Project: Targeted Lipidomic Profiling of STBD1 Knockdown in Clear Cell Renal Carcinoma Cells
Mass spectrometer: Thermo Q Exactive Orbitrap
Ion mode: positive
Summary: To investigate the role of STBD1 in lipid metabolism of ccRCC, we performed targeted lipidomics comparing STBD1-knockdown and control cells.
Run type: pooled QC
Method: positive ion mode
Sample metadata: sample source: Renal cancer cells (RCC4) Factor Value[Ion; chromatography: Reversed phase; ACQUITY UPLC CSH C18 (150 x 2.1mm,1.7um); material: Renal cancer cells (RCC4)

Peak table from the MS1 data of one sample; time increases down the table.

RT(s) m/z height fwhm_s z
46 291.0698 3.1e7 4 -
46 210.1335 2.4e7 4 -
46 258.1100 2.1e7 4 1
46 238.1647 4.6e6 4 -
46 204.1231 3.0e6 4 -
46 282.1910 1.7e6 4 -
47 280.0920 2.1e7 4 1
47 232.1154 1.3e7 4 -
47 305.1570 3.0e6 4 1
47 216.1206 2.7e6 4 -
47 349.1833 2.1e6 4 -
47 261.1308 1.9e6 9 -
47 260.1467 1.8e6 4 -
47 313.0518 1.7e6 4 -
47 226.0448 1.5e6 4 -
47 275.1100 1.2e6 4 -
47 319.1364 1.1e6 4 -
47 352.2319 9.7e5 4 -
47 388.2542 9.4e5 6 -
47 344.2279 9.4e5 7 -
49 210.0501 4.8e6 6 -
49 217.1046 1.1e6 6 -
49 249.0609 1.1e6 6 -
50 296.0659 2.7e6 7 -
50 307.0439 9.1e5 6 -
51 218.2113 2.5e7 7 -
51 262.2375 1.4e7 7 1
51 306.2637 4.0e6 6 1
51 337.1045 1.5e6 6 -
55 246.2425 5.0e7 8 1
55 290.2687 1.7e7 7 1
55 334.2948 3.8e6 7 -
57 453.1671 5.4e8 9 1
57 867.3715 3.4e7 8 1
57 477.3797 1.7e7 6 1
57 503.3194 1.5e7 11 1
57 475.2882 7.9e6 14 -
57 463.3639 5.5e6 6 -
57 393.2858 4.9e6 8 -
58 415.2112 1.4e9 9 1
